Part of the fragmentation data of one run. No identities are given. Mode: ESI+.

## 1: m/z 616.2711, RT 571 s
# mz, RA
100.114, 0.05
144.104, 0.08
236.150, 0.39
470.349, 0.38
488.359, 1.00
616.270, 0.27

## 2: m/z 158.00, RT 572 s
# mz, RA
78.997, 0.09
97.008, 0.44
106.992, 0.45
125.003, 1.00
148.019, 0.04

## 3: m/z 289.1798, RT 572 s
# mz, RA
107.086, 0.05
109.065, 0.08
109.101, 0.07
119.086, 0.04
133.101, 0.05
137.097, 0.04
151.076, 1.00
171.118, 0.06
173.097, 0.04
175.076, 0.11
224.928, 0.20
229.159, 0.04
231.138, 0.13
271.170, 0.10
289.179, 0.29

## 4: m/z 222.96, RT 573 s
# mz, RA
149.024, 1.00
176.981, 0.09
177.055, 0.23
178.971, 0.16
199.997, 0.09
222.962, 0.35

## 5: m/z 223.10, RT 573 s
# mz, RA
149.024, 1.00
176.981, 0.09
177.055, 0.22
178.971, 0.15
199.997, 0.09

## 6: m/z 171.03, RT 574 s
# mz, RA
78.997, 0.10
97.008, 0.78
120.024, 0.47
130.008, 0.58
148.019, 1.00

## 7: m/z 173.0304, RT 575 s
# mz, RA
99.003, 0.12
122.019, 0.68
132.004, 0.24
150.014, 1.00
173.030, 0.05

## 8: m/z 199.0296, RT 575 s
# mz, RA
78.997, 0.04
97.008, 0.19
106.992, 0.45
125.003, 1.00
148.019, 0.05
158.003, 0.46
176.014, 0.27

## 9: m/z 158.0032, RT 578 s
# mz, RA
78.997, 0.10
97.008, 0.47
106.992, 0.45
125.002, 1.00
148.019, 0.05

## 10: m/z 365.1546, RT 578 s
# mz, RA
209.040, 0.04
225.034, 0.06
253.029, 0.12
271.039, 0.29
281.096, 0.12
309.091, 0.15
327.102, 1.00
365.149, 0.04

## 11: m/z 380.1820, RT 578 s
# mz, RA
81.070, 0.04
199.169, 0.12
227.030, 0.10
245.040, 0.15
255.098, 0.09
283.092, 0.06
301.103, 1.00
324.116, 0.06
357.166, 0.57

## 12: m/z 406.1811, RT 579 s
# mz, RA
253.029, 0.07
271.039, 0.22
281.097, 0.08
309.091, 0.14
327.102, 1.00
365.154, 0.12
383.165, 0.61

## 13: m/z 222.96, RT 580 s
# mz, RA
149.024, 1.00
176.981, 0.11
177.055, 0.23
178.971, 0.16
199.997, 0.11
222.961, 0.35

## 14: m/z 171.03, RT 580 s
# mz, RA
78.997, 0.09
97.008, 0.77
120.024, 0.48
130.008, 0.58
148.019, 1.00

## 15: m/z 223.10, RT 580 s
# mz, RA
149.024, 1.00
176.981, 0.10
177.055, 0.21
178.971, 0.14
199.997, 0.11

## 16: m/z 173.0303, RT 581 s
# mz, RA
99.003, 0.12
122.019, 0.69
132.003, 0.24
150.014, 1.00
173.030, 0.06

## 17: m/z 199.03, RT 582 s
# mz, RA
78.997, 0.04
97.008, 0.19
106.992, 0.44
125.002, 1.00
148.018, 0.05
158.003, 0.46
176.013, 0.28

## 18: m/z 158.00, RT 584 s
# mz, RA
78.997, 0.08
97.008, 0.44
106.992, 0.43
125.002, 1.00
148.018, 0.05

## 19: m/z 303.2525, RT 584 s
# mz, RA
81.070, 0.51
83.086, 0.23
85.101, 0.38
95.086, 1.00
97.101, 0.19
99.081, 0.17
107.086, 0.15
109.101, 0.52
119.086, 0.20
123.117, 0.27
133.101, 0.16
183.174, 0.18
203.107, 0.15
211.206, 0.32
243.138, 0.15
285.122, 0.15
285.187, 0.20
285.242, 0.85

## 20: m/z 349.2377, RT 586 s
# mz, RA
91.054, 0.79
93.070, 0.70
95.086, 0.73
105.070, 0.72
107.086, 0.69
109.101, 0.73
119.086, 0.89
131.086, 0.69
133.101, 0.87
145.101, 0.76
159.117, 0.79
161.133, 0.68
215.180, 0.80
233.118, 0.86
239.181, 0.75
257.190, 1.00
303.138, 0.83
349.238, 0.69

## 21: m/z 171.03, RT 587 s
# mz, RA
78.997, 0.09
97.008, 0.76
120.024, 0.48
130.008, 0.58
148.019, 1.00

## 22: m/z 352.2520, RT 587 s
# mz, RA
81.070, 0.12
83.086, 0.07
95.086, 0.14
97.101, 0.05
105.996, 0.10
109.101, 0.12
123.117, 0.05
124.006, 0.64
252.269, 0.14
334.241, 1.00
352.253, 0.26

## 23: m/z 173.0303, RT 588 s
# mz, RA
99.003, 0.12
122.019, 0.70
132.003, 0.24
150.014, 1.00
173.030, 0.06

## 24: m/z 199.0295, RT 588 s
# mz, RA
97.008, 0.18
106.992, 0.44
125.002, 1.00
148.019, 0.05
158.003, 0.47
176.013, 0.27

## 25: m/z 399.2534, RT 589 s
# mz, RA
95.049, 0.24
105.070, 0.19
107.086, 0.14
119.086, 0.19
123.081, 0.16
131.086, 0.18
133.101, 0.16
145.101, 0.31
151.076, 0.41
161.096, 0.15
173.096, 0.27
173.133, 0.16
179.107, 0.14
183.117, 0.14
189.128, 0.18
201.127, 0.41
207.138, 0.32
381.243, 1.00

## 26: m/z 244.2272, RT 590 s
# mz, RA
81.070, 0.10
83.086, 0.11
85.101, 0.09
95.086, 0.37
109.101, 0.19
123.117, 0.09
148.076, 0.23
165.165, 0.04
183.175, 0.07
202.087, 0.27
212.020, 0.06
226.130, 0.06
226.217, 0.32
226.254, 0.20
227.201, 1.00
244.228, 0.79

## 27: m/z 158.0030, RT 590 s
# mz, RA
78.997, 0.09
97.008, 0.45
106.992, 0.44
125.002, 1.00
148.018, 0.05

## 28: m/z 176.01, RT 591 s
# mz, RA
97.008, 0.26
106.992, 0.36
125.003, 1.00
138.034, 0.08
148.019, 0.20
158.003, 0.21
166.029, 0.30
176.014, 0.18

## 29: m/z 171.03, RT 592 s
# mz, RA
78.997, 0.09
97.008, 0.78
120.024, 0.47
130.008, 0.58
148.019, 1.00

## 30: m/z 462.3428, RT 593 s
# mz, RA
104.107, 0.97
132.102, 0.19
462.343, 1.00

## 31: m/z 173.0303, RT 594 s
# mz, RA
99.003, 0.12
122.019, 0.69
132.004, 0.24
150.014, 1.00
173.030, 0.06

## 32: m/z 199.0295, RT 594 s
# mz, RA
97.008, 0.18
106.992, 0.42
125.003, 1.00
148.019, 0.05
158.003, 0.47
176.013, 0.28

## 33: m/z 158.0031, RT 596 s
# mz, RA
78.997, 0.08
97.008, 0.44
106.992, 0.42
125.002, 1.00
148.018, 0.05

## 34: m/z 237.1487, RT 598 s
# mz, RA
81.070, 0.04
107.086, 0.06
109.065, 0.04
119.086, 0.04
121.102, 0.05
123.081, 0.06
127.075, 0.11
133.101, 0.05
135.081, 0.09
149.097, 0.04
153.091, 0.42
163.076, 0.04
173.133, 0.11
175.148, 0.10
191.143, 0.10
209.154, 0.19
219.138, 0.24
237.149, 1.00

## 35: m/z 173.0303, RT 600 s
# mz, RA
99.003, 0.12
122.019, 0.69
132.004, 0.24
150.014, 1.00
173.030, 0.06

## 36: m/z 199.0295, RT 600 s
# mz, RA
97.008, 0.18
106.992, 0.43
125.003, 1.00
148.019, 0.05
158.003, 0.46
176.013, 0.29

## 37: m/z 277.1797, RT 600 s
# mz, RA
137.060, 0.18
147.044, 0.87
165.055, 1.00
203.107, 0.22
221.118, 0.43
259.169, 0.05

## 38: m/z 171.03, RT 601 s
# mz, RA
78.997, 0.08
97.008, 0.76
120.024, 0.45
130.008, 0.56
148.019, 1.00

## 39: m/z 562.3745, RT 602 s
# mz, RA
86.097, 0.04
104.107, 1.00
132.102, 0.20
178.108, 0.06
562.375, 0.73

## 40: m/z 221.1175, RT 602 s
# mz, RA
147.044, 1.00
165.055, 0.48
174.985, 0.05
203.107, 0.15
221.117, 0.04

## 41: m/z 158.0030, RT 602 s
# mz, RA
78.997, 0.08
97.008, 0.43
106.992, 0.40
125.003, 1.00
148.019, 0.06

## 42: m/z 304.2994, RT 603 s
# mz, RA
91.054, 0.46
212.238, 0.28
304.300, 1.00

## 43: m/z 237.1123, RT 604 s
# mz, RA
83.049, 0.07
107.086, 0.07
111.044, 0.31
111.081, 0.10
125.024, 0.08
125.060, 0.13
135.044, 0.08
153.055, 0.40
163.039, 0.10
163.112, 0.08
177.091, 0.06
181.050, 0.68
181.123, 0.12
191.107, 0.25
195.102, 0.16
209.118, 1.00
219.102, 0.15
237.112, 0.67

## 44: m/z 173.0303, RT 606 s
# mz, RA
99.003, 0.13
122.019, 0.69
132.004, 0.24
150.014, 1.00
173.030, 0.06

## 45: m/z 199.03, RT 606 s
# mz, RA
78.997, 0.04
97.008, 0.19
106.992, 0.43
125.003, 1.00
148.019, 0.05
158.003, 0.46
176.013, 0.29

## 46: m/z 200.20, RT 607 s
# mz, RA
88.076, 0.04
97.008, 0.23
106.992, 0.38
107.995, 0.08
125.003, 1.00
126.006, 0.19
128.951, 0.09
146.961, 0.08
148.019, 0.06
158.003, 0.18
159.007, 0.30
176.014, 0.13
177.017, 0.21
200.201, 0.32

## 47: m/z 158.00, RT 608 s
# mz, RA
78.997, 0.09
97.008, 0.44
106.992, 0.40
125.003, 1.00
148.019, 0.06

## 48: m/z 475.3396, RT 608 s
# mz, RA
81.070, 0.11
91.055, 0.06
93.070, 0.07
95.086, 0.09
105.070, 0.07
107.086, 0.06
109.102, 0.08
119.086, 0.08
121.065, 0.07
121.101, 0.06
133.102, 0.06
147.117, 0.06
157.102, 0.06
159.117, 0.07
175.112, 0.07
317.174, 0.09
347.185, 0.14
475.341, 1.00

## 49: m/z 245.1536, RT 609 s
# mz, RA
81.070, 0.10
93.070, 0.11
105.070, 0.10
107.086, 0.09
129.070, 0.09
131.086, 0.21
133.101, 0.09
143.086, 0.21
145.101, 0.15
157.101, 0.21
171.117, 0.14
183.117, 0.12
185.098, 0.09
185.133, 0.67
199.148, 0.19
209.133, 0.12
227.144, 0.28
245.154, 1.00

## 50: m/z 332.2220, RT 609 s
# mz, RA
276.160, 1.00
296.331, 0.47
332.225, 0.05

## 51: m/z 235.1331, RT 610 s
# mz, RA
81.070, 0.05
95.086, 0.08
105.070, 0.06
109.101, 0.04
119.086, 0.08
121.101, 0.05
133.101, 0.06
147.081, 0.06
147.117, 0.06
175.076, 0.12
175.112, 0.08
175.149, 0.05
179.071, 0.07
188.973, 0.24
189.128, 0.05
206.984, 0.20
217.123, 1.00
235.133, 0.44

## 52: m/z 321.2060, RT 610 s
# mz, RA
81.070, 0.08
93.070, 0.06
95.086, 0.08
97.029, 0.14
97.101, 0.06
107.086, 0.09
109.101, 0.07
119.086, 0.07
121.101, 0.08
123.081, 0.06
133.101, 0.08
135.080, 0.08
145.101, 0.06
149.097, 0.06
191.144, 0.29
219.139, 0.56
289.181, 0.12
321.207, 1.00

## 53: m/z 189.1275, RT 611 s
# mz, RA
119.086, 0.23
145.101, 0.02
147.117, 0.03
148.019, 0.03
156.094, 0.06
159.117, 0.01
161.133, 0.01
166.029, 0.05
171.117, 0.17
189.128, 1.00

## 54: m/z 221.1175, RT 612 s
# mz, RA
95.049, 0.02
111.044, 0.02
119.086, 0.02
125.060, 0.06
133.101, 0.05
137.060, 0.37
147.117, 0.02
151.112, 0.08
161.096, 0.15
165.055, 0.44
165.091, 0.02
174.985, 0.05
175.112, 0.10
179.107, 0.11
193.122, 0.26
198.001, 0.02
203.107, 0.04
221.118, 1.00

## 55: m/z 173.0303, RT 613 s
# mz, RA
99.003, 0.12
122.019, 0.68
132.004, 0.23
150.014, 1.00
173.030, 0.06

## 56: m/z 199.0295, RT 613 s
# mz, RA
78.997, 0.04
97.008, 0.18
106.992, 0.41
125.003, 1.00
148.019, 0.06
158.003, 0.47
176.013, 0.30

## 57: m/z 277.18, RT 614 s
# mz, RA
81.070, 0.09
95.086, 0.12
107.086, 0.11
109.101, 0.09
121.101, 0.10
137.060, 0.14
147.044, 0.36
161.096, 0.15
165.055, 0.78
175.112, 0.12
189.091, 0.09
203.107, 0.20
221.118, 1.00
230.957, 0.10
235.170, 0.11
245.154, 0.10
259.171, 0.11
277.180, 0.57

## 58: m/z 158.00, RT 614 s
# mz, RA
78.997, 0.08
97.008, 0.43
106.992, 0.39
125.003, 1.00
148.019, 0.06

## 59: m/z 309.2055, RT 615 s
# mz, RA
85.029, 0.17
87.044, 0.10
115.039, 1.00
121.101, 0.05
133.101, 0.12
137.060, 0.06
147.117, 0.07
161.096, 0.05
165.055, 0.11
175.112, 0.22
177.128, 0.07
179.107, 0.05
193.123, 0.18
203.107, 0.12
221.118, 0.82
253.144, 0.35
259.169, 0.05
309.206, 0.12

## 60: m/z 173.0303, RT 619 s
# mz, RA
99.003, 0.12
122.019, 0.68
132.004, 0.22
150.014, 1.00
173.030, 0.07

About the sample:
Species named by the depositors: Pseudonitzschia
Instrument: Q-Exactive
Material: coastal seawater dissolved organic matter
Setting: coastal seawater site
Extract: unfiltered
Title: Pseudonitzschia Metabolomes
Accession: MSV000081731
